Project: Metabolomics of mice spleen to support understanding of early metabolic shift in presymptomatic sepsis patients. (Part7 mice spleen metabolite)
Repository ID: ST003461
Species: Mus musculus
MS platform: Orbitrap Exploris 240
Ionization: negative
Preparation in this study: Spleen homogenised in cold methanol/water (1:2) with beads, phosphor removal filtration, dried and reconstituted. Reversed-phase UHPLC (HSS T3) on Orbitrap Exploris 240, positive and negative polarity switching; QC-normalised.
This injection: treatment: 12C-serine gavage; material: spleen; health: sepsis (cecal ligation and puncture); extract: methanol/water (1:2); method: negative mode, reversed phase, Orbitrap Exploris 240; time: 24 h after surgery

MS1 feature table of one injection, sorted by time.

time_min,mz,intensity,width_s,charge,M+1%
14.17,259.872,3.6e4,7,-,-
14.18,233.890,4.0e4,41,-,-
14.18,790.694,3.7e4,5,-,-
14.19,452.923,4.0e4,10,-,-
14.19,166.994,3.9e4,25,-,-
14.19,468.817,3.8e4,7,-,-
14.22,793.691,3.7e4,12,-,-
14.22,261.881,3.6e4,14,-,-
14.23,248.922,3.9e4,11,-,-
14.25,206.855,4.3e4,7,-,-
14.26,133.904,5.0e4,44,-,-
14.26,860.679,4.1e4,4,-,-
14.27,219.951,1.2e5,18,-,-
14.27,312.836,7.9e4,5,-,-
14.27,199.851,6.5e4,17,-,-
14.27,225.798,5.0e4,9,-,-
14.27,385.163,4.9e4,19,-,-
14.27,165.894,4.1e4,4,-,-
14.27,309.857,4.0e4,21,-,-
14.27,328.890,3.8e4,6,-,-
14.27,260.902,3.7e4,9,-,-
14.28,463.890,4.8e4,15,-,-
14.28,191.932,3.8e4,8,-,-
14.28,474.781,3.7e4,12,-,-
14.30,302.874,3.6e4,24,-,-
14.31,418.846,4.6e4,24,-,-
14.31,452.923,3.9e4,39,-,-
14.32,350.858,4.7e4,4,-,-
14.32,478.777,4.3e4,48,-,-
14.32,168.836,4.0e4,31,-,-
14.32,349.903,3.8e4,15,-,-
14.35,114.949,4.6e4,40,-,-
14.35,507.876,4.3e4,18,-,-
14.35,398.887,3.6e4,36,-,-
14.36,519.778,3.7e4,12,-,-
14.37,130.984,3.6e4,27,-,-
14.38,462.879,6.4e4,8,-,-
14.38,304.915,5.9e4,8,-,-
14.38,411.881,5.2e4,98,-,-
14.39,236.920,4.0e4,62,-,-
